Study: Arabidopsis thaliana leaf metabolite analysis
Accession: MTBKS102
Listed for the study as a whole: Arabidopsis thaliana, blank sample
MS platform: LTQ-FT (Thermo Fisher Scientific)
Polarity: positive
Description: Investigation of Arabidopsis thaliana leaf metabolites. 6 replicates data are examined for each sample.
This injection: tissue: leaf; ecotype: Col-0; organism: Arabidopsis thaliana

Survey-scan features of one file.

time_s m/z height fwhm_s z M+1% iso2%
1838 1165.501 3.4e4 11 - - -
1839 311.995 2.0e4 11 - - -
1840 808.546 3.0e4 15 - - -
1840 730.150 2.0e4 6 - - -
1841 1025.362 3.6e4 4 - - -
1841 1319.449 3.4e4 11 1 101 -
1841 545.129 1.7e4 7 - - -
1841 1357.295 3.0e4 6 - - -
1841 1166.001 2.6e4 9 2 89 -
1844 379.038 2.3e4 43 - - -
1845 1077.558 2.2e4 22 - - -
1851 1078.057 2.3e4 14 - - -
1852 1120.728 2.1e4 34 - - -
1853 609.291 2.1e4 13 - - -
1853 378.040 1.3e4 5 - - -
1856 308.003 1.3e4 15 - - -
1857 564.143 2.3e4 12 - - -
1857 383.113 1.9e4 10 - - -
1858 1411.300 2.7e4 6 - - -
1858 517.134 2.0e4 11 - - -
1859 1287.423 3.0e4 11 1 62 -
1859 379.039 2.6e4 6 - - -
1860 1379.274 3.0e4 7 - - -
1860 1357.289 2.1e4 7 - - -
1861 1149.487 2.4e4 7 - - -
1861 379.566 2.6e4 9 - - -
1862 698.123 1.7e4 7 - - -
1864 1149.988 2.7e4 12 - - -
1864 371.206 2.1e4 6 - - -
1864 1150.488 1.8e4 5 - - -
1866 311.995 2.2e4 20 - - -
1866 271.188 1.7e4 22 - - -
1867 249.206 2.4e4 21 - - -
1869 552.207 2.6e4 6 - - -
1872 811.917 1.7e4 6 - - -
1875 524.176 4.1e4 9 - - -
1876 373.128 2.6e4 5 - - -
1877 529.131 2.2e4 4 - - -
1878 953.424 2.0e4 8 - - -
1879 545.129 3.0e4 10 - - -
